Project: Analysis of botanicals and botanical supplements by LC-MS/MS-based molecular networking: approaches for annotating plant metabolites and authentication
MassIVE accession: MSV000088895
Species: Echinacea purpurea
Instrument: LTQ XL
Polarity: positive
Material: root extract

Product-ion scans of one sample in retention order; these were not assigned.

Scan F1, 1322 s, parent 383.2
#mz  rel_int
136.9  243
179.0  215
224.9  173
251.1  182
253.1  210
281.2  206
295.0  169
323.0  191
337.1  286
365.2  1000

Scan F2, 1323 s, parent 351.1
#mz  rel_int
249.1  91
263.3  133
277.2  137
287.1  107
289.3  255
291.3  244
293.2  663
305.2  170
315.1  97
333.2  1000

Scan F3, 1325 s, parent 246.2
#mz  rel_int
90.9  87
104.9  157
118.9  127
127.9  81
131.0  217
140.0  62
145.0  469
147.0  845
173.0  1000
228.1  77

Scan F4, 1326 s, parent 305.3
#mz  rel_int
217.0  267
241.2  652
245.1  325
247.0  184
259.2  230
269.1  337
271.1  155
277.2  168
287.1  1000
305.2  182

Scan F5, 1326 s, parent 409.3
#mz  rel_int
293.2  125
295.0  142
307.1  139
321.3  263
347.2  125
349.4  353
351.2  229
363.2  164
373.1  242
391.3  1000

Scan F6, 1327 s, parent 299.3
#mz  rel_int
98.9  554
238.2  266
240.5  164
241.2  99
253.1  131
254.2  335
268.3  590
271.3  966
281.1  1000
282.3  285

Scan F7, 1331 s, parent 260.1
#mz  rel_int
90.9  113
105.0  258
119.0  356
131.1  311
142.1  118
145.0  551
147.0  1000
173.0  657
181.1  108
190.0  178

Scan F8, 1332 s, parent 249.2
#mz  rel_int
161.0  119
175.1  136
189.1  248
191.0  596
193.1  197
203.1  459
207.1  198
213.1  177
221.2  117
231.1  1000

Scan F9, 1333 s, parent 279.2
#mz  rel_int
122.8  43
151.1  54
201.1  51
219.2  95
221.0  146
232.9  71
237.9  1000
243.3  81
255.7  63
261.2  307

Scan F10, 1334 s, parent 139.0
#mz  rel_int
68.9  42
81.0  45
92.9  106
94.8  180
95.9  101
96.9  522
97.8  68
110.9  267
121.0  1000
139.1  141

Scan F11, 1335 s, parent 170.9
#mz  rel_int
88.9  32
111.0  85
124.8  94
127.9  263
129.0  85
140.9  48
143.0  1000
152.9  449
156.1  70
171.0  98

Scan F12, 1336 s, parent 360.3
#mz  rel_int
118.9  131
240.2  201
242.3  57
268.2  1000
281.6  25
299.2  50
342.1  59

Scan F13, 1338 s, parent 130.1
#mz  rel_int
56.8  75
59.7  14
73.9  467
83.8  28
88.0  20
88.9  281
111.8  100
114.8  31
130.0  1000

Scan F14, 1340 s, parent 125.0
#mz  rel_int
68.9  30
78.9  33
80.9  49
83.0  152
96.9  758
107.0  1000
125.0  201

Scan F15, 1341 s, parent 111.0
#mz  rel_int
68.9  167
83.0  67
90.3  1000
92.9  75
99.3  163
111.0  99

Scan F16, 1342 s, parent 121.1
#mz  rel_int
78.9  126
91.0  33
92.9  1000
104.9  233
121.0  281

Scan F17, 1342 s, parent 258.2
#mz  rel_int
116.9  770
143.0  417
145.0  1000
148.0  115
171.0  667
188.1  271
202.1  91
230.2  123
240.2  101
243.0  124

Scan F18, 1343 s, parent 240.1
#mz  rel_int
80.9  229
83.0  199
94.9  1000
108.9  829
123.0  250
165.1  188
182.5  142
183.1  891
222.0  186
240.2  719

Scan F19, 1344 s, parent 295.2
#mz  rel_int
122.9  101
151.0  76
191.1  131
207.1  103
235.0  116
237.1  150
249.1  166
259.1  122
267.2  89
277.2  1000

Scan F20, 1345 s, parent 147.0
#mz  rel_int
90.8  37
104.9  224
105.8  1000
118.9  362
128.9  42
146.9  122

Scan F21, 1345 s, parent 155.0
#mz  rel_int
94.9  260
96.8  200
99.0  97
108.9  620
111.0  164
112.9  345
113.8  393
126.9  203
136.9  1000
155.0  111

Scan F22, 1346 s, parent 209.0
#mz  rel_int
134.9  137
149.0  271
151.1  200
153.0  258
163.1  318
167.1  331
168.0  361
181.1  192
191.0  1000
209.2  140

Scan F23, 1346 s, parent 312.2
#mz  rel_int
169.0  169
199.3  260
227.2  215
241.3  214
254.1  494
266.4  449
270.4  249
271.1  238
294.1  1000
295.2  214

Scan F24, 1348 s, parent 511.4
#mz  rel_int
209.1  173
309.1  203
349.3  172
353.3  173
409.1  160
423.5  159
437.3  177
451.3  388
453.4  281
493.2  1000

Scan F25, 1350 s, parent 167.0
#mz  rel_int
56.8  371
67.9  400
94.8  699
106.9  219
110.9  239
123.0  582
124.9  358
138.9  274
148.9  1000
152.0  826

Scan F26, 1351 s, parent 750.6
#mz  rel_int
535.6  66
679.6  60
690.7  97
697.6  365
707.1  52
714.5  141
715.5  333
716.2  72
732.6  1000
750.9  106

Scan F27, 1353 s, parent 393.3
#mz  rel_int
155.0  189
251.1  128
277.1  133
305.3  402
331.0  161
333.3  392
335.3  625
357.3  185
375.3  1000
393.3  204

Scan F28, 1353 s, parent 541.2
#mz  rel_int
351.2  286
353.2  417
367.2  251
409.1  357
453.2  499
480.2  312
481.4  437
505.3  282
522.7  540
523.4  1000

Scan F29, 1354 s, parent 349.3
#mz  rel_int
177.0  102
288.6  135
291.1  304
295.1  64
303.1  110
305.2  123
313.2  189
321.5  97
331.3  1000
349.3  292

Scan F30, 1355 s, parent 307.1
#mz  rel_int
150.9  124
193.1  147
219.1  106
231.1  153
233.1  105
247.1  210
249.2  526
261.1  207
271.0  225
289.2  1000

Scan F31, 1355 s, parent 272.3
#mz  rel_int
117.0  278
130.9  600
170.9  283
173.0  1000
199.2  251
216.1  749
241.0  222
244.2  227
254.2  500
255.1  212

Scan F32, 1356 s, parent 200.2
#mz  rel_int
73.9  115
87.9  1000
101.9  737
115.8  270
130.0  192
153.9  83
158.2  82
172.0  76
182.1  161
200.2  516

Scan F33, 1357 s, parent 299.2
#mz  rel_int
99.0  402
210.8  145
238.2  345
253.2  308
254.2  538
256.2  148
268.3  1000
271.2  224
281.2  799
282.3  400

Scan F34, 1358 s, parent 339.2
#mz  rel_int
137.0  134
209.0  178
251.0  159
265.2  167
279.2  175
281.2  201
293.1  233
303.2  494
304.5  127
321.2  1000

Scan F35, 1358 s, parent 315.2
#mz  rel_int
185.0  30
187.0  105
254.1  1000
269.1  47
297.1  111

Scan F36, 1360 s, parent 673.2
#mz  rel_int
335.8  440
383.5  312
425.2  284
451.3  326
585.5  416
613.6  429
615.6  596
626.9  280
655.0  540
655.6  1000

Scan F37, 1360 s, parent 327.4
#mz  rel_int
98.8  265
133.0  197
217.1  634
235.1  426
253.2  747
266.1  320
267.1  294
282.2  434
309.2  1000
327.0  337

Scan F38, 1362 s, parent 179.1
#mz  rel_int
94.9  89
109.0  114
118.9  103
121.0  207
123.0  152
135.0  68
137.0  1000
137.7  365
151.1  298
161.0  799

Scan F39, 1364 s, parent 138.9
#mz  rel_int
79.0  49
80.9  101
82.9  106
93.0  112
94.9  213
96.8  565
97.9  51
110.9  337
121.0  1000
138.9  229

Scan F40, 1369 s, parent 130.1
#mz  rel_int
56.9  89
71.6  13
73.9  366
88.9  175
111.9  37
130.1  1000

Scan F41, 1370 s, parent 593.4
#mz  rel_int
436.1  270
491.2  219
494.4  243
505.4  256
519.4  187
533.4  1000
535.4  367
547.2  204
557.4  442
575.2  819

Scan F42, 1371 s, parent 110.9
#mz  rel_int
68.9  103
82.9  61
90.2  1000
92.9  56
99.2  110
110.9  38

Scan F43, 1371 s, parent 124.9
#mz  rel_int
68.9  120
78.9  32
81.0  87
82.9  147
96.9  651
106.8  1000
124.9  223

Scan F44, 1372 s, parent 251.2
#mz  rel_int
123.0  185
175.0  99
176.9  81
191.1  169
193.0  338
205.1  143
209.1  208
215.1  171
223.2  84
233.2  1000

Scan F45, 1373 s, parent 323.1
#mz  rel_int
207.0  180
235.1  158
262.1  326
263.2  433
265.2  412
277.2  367
287.2  286
295.2  242
304.3  179
305.2  1000

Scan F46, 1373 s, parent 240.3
#mz  rel_int
80.9  281
82.9  282
95.0  795
109.0  960
123.0  258
183.1  1000
199.0  252
211.9  152
222.1  283
240.2  673

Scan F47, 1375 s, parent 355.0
#mz  rel_int
160.9  120
176.9  565
192.9  310
215.1  168
267.1  630
313.2  146
313.9  122
323.1  1000
336.6  158
337.3  308

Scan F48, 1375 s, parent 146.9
#mz  rel_int
90.9  24
104.9  104
105.7  1000
118.9  383
129.0  20
146.9  117

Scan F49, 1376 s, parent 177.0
#mz  rel_int
95.0  82
102.8  241
106.9  134
118.9  165
120.9  423
130.9  1000
132.9  90
134.9  442
148.9  971
158.9  946

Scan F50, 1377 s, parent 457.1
#mz  rel_int
177.0  521
179.1  285
325.3  165
327.1  114
355.1  1000
383.1  150
384.3  145
396.3  137
397.2  144
439.3  363

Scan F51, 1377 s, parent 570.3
#mz  rel_int
197.0  350
296.2  1000
335.2  291
345.2  310
377.1  305
468.3  351
486.1  578
551.7  242
552.5  605
570.6  298

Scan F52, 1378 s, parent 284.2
#mz  rel_int
128.9  676
143.0  542
155.0  301
169.0  906
171.0  852
179.0  239
197.0  751
214.1  1000
266.2  433
284.4  217

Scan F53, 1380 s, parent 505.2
#mz  rel_int
277.2  101
331.3  111
355.2  169
361.1  147
417.4  335
431.4  225
443.4  180
445.4  442
447.3  511
487.4  1000

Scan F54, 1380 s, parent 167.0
#mz  rel_int
94.8  599
107.0  188
109.0  304
110.8  155
121.0  386
123.0  462
124.9  206
125.9  116
139.0  333
149.0  1000

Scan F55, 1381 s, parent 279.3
#mz  rel_int
94.9  164
137.1  228
151.0  165
163.1  177
219.0  162
221.1  498
223.1  173
238.1  249
243.2  586
261.1  1000

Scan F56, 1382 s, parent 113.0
#mz  rel_int
67.0  274
82.9  70
84.9  894
91.6  473
92.6  722
94.8  1000
97.8  70
100.8  63
101.5  69
113.0  271

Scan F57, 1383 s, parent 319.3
#mz  rel_int
148.9  143
177.0  193
255.2  194
258.1  223
259.2  198
261.1  414
273.0  168
283.2  183
301.2  1000
318.9  219

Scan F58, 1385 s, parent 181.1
#mz  rel_int
107.0  103
110.9  105
121.0  264
122.9  572
125.0  137
135.0  202
137.0  117
139.0  203
139.9  118
163.0  1000

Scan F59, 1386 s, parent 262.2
#mz  rel_int
92.9  162
106.9  278
120.9  130
133.0  185
147.1  230
148.9  1000
156.0  616
175.1  224
180.1  176
244.2  150

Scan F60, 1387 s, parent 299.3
#mz  rel_int
98.9  370
116.9  141
211.1  159
238.1  378
253.1  206
254.2  590
256.2  175
268.3  1000
281.2  966
282.3  376
